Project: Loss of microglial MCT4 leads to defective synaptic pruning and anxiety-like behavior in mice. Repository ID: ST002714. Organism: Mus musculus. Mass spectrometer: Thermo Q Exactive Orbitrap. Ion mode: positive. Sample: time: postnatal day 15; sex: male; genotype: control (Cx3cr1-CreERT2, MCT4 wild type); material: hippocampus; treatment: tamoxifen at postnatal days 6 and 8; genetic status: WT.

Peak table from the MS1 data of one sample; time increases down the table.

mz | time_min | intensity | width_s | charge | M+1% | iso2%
731.607 | 2.80 | 1.9e4 | 17 | - | - | -
90.065 | 2.80 | 1.4e4 | 22 | - | - | -
813.616 | 2.80 | 1.4e4 | 31 | - | - | -
746.606 | 2.80 | 1.0e4 | 14 | 1 | 52 | -
184.074 | 2.80 | 1.0e4 | 8 | - | - | -
746.569 | 2.80 | 9.1e3 | 17 | - | - | -
718.539 | 2.80 | 8.6e3 | 23 | - | - | -
81.617 | 2.80 | 8.4e3 | 21 | - | - | -
85.393 | 2.80 | 7.4e3 | 10 | - | - | -
84.945 | 2.80 | 6.9e3 | 5 | - | - | -
858.601 | 2.80 | 6.6e3 | 14 | - | - | -
152.022 | 2.80 | 6.4e3 | 3 | - | - | -
85.169 | 2.80 | 6.3e3 | 6 | - | - | -
742.532 | 2.80 | 5.9e3 | 12 | - | - | -
84.731 | 2.80 | 5.2e3 | 6 | - | - | -
84.284 | 2.80 | 5.2e3 | 5 | - | - | -
594.377 | 2.80 | 4.8e3 | 9 | 1 | 43 | -
87.836 | 2.80 | 4.5e3 | 6 | - | - | -
856.584 | 2.80 | 4.3e3 | 13 | 1 | 55 | -
744.590 | 2.80 | 4.3e3 | 5 | - | - | -
81.729 | 2.80 | 3.8e3 | 3 | - | - | -
81.393 | 2.80 | 3.6e3 | 2 | - | - | -
224.989 | 2.80 | 3.5e3 | 8 | - | - | -
87.510 | 2.80 | 2.9e3 | 7 | - | - | -
862.631 | 2.80 | 2.6e3 | 5 | - | - | -
326.887 | 2.80 | 2.5e3 | 7 | - | - | -
797.586 | 2.80 | 2.4e3 | 4 | - | - | -
410.733 | 2.80 | 2.2e3 | 6 | - | - | -
781.592 | 2.80 | 2.1e3 | 6 | - | - | -
772.584 | 2.81 | 2.7e3 | 5 | 1 | 65 | -
838.536 | 2.81 | 2.3e3 | 5 | - | - | -
130.087 | 2.81 | 2.3e3 | 7 | - | - | -
633.113 | 2.81 | 2.2e3 | 5 | - | - | -
89.507 | 2.82 | 7.1e3 | 6 | - | - | -
142.123 | 2.82 | 3.0e3 | 5 | - | - | -
146.981 | 2.83 | 4.0e5 | 6 | - | - | -
170.097 | 2.83 | 3.0e5 | 8 | - | - | -
105.042 | 2.83 | 2.5e5 | 5 | - | - | -
765.527 | 2.83 | 7.5e4 | 14 | - | - | -
265.253 | 2.83 | 7.4e4 | 2 | 1 | 22 | -
69.045 | 2.83 | 7.4e4 | 14 | - | - | -
103.955 | 2.83 | 2.7e4 | 4 | - | - | -
79.990 | 2.83 | 2.7e4 | 4 | - | - | -
122.925 | 2.83 | 2.5e4 | 4 | - | - | -
247.242 | 2.83 | 2.0e4 | 2 | - | - | -
741.527 | 2.83 | 1.9e4 | 14 | - | - | -
74.097 | 2.83 | 1.5e4 | 13 | - | - | -
70.568 | 2.83 | 1.3e4 | 2 | - | - | -
794.569 | 2.83 | 1.2e4 | 15 | - | - | -
732.608 | 2.83 | 1.1e4 | 9 | 1 | 26 | -
274.874 | 2.83 | 8.8e3 | 4 | - | - | -
258.900 | 2.83 | 8.5e3 | 4 | - | - | -
72.044 | 2.83 | 7.3e3 | 2 | - | - | -
737.580 | 2.83 | 5.5e3 | 5 | - | - | -
368.426 | 2.83 | 5.1e3 | 4 | - | - | -
84.731 | 2.83 | 5.0e3 | 5 | - | - | -
859.604 | 2.83 | 3.8e3 | 17 | - | - | -
812.521 | 2.83 | 3.2e3 | 10 | - | - | -
410.848 | 2.83 | 2.9e3 | 6 | - | - | -
397.325 | 2.83 | 2.9e3 | 7 | - | - | -
152.047 | 2.83 | 2.7e3 | 14 | - | - | -
81.988 | 2.83 | 2.7e3 | 3 | - | - | -
86.060 | 2.83 | 2.7e3 | 28 | - | - | -
118.123 | 2.83 | 2.7e3 | 4 | - | - | -
276.872 | 2.83 | 2.4e3 | 5 | - | - | -
67.797 | 2.83 | 2.2e3 | 5 | - | - | -
885.547 | 2.83 | 2.1e3 | 6 | - | - | -
796.620 | 2.83 | 2.1e3 | 3 | - | - | -
354.932 | 2.83 | 2.1e3 | 7 | - | - | -
745.592 | 2.83 | 2.1e3 | 16 | - | - | -
225.987 | 2.83 | 2.0e3 | 8 | - | - | -
104.107 | 2.84 | 7.7e4 | 5 | - | - | -
114.066 | 2.84 | 7.2e4 | 3 | - | - | -
610.185 | 2.84 | 5.2e4 | 6 | 1 | 53 | 42
140.082 | 2.84 | 5.0e4 | 2 | - | - | -
791.542 | 2.84 | 4.4e4 | 14 | - | - | -
704.523 | 2.84 | 2.1e4 | 22 | - | - | -
90.977 | 2.84 | 1.5e4 | 10 | - | - | -
179.093 | 2.84 | 9.2e3 | 2 | - | - | -
106.951 | 2.84 | 8.2e3 | 6 | - | - | -
136.022 | 2.84 | 7.2e3 | 8 | - | - | -
267.268 | 2.84 | 6.9e3 | 4 | 1 | 29 | -
242.926 | 2.84 | 6.1e3 | 8 | - | - | -
97.076 | 2.84 | 5.9e3 | 5 | - | - | -
190.912 | 2.84 | 5.7e3 | 6 | - | - | -
98.071 | 2.84 | 5.2e3 | 4 | - | - | -
631.114 | 2.84 | 4.6e3 | 7 | - | - | -
395.368 | 2.84 | 4.2e3 | 7 | - | - | -
622.408 | 2.84 | 3.5e3 | 7 | - | - | -
81.393 | 2.84 | 3.4e3 | 10 | - | - | -
342.861 | 2.84 | 3.1e3 | 7 | - | - | -
107.060 | 2.84 | 2.9e3 | 6 | - | - | -
529.313 | 2.84 | 2.3e3 | 5 | - | - | -
87.947 | 2.84 | 2.2e3 | 11 | - | - | -
106.039 | 2.84 | 2.0e3 | 13 | - | - | -
139.050 | 2.84 | 2.0e3 | 7 | - | - | -
84.064 | 2.85 | 6.8e4 | 5 | - | - | -
73.029 | 2.86 | 1.4e4 | 11 | - | - | -
84.945 | 2.86 | 6.3e3 | 4 | - | - | -
528.309 | 2.86 | 6.0e3 | 8 | - | - | -
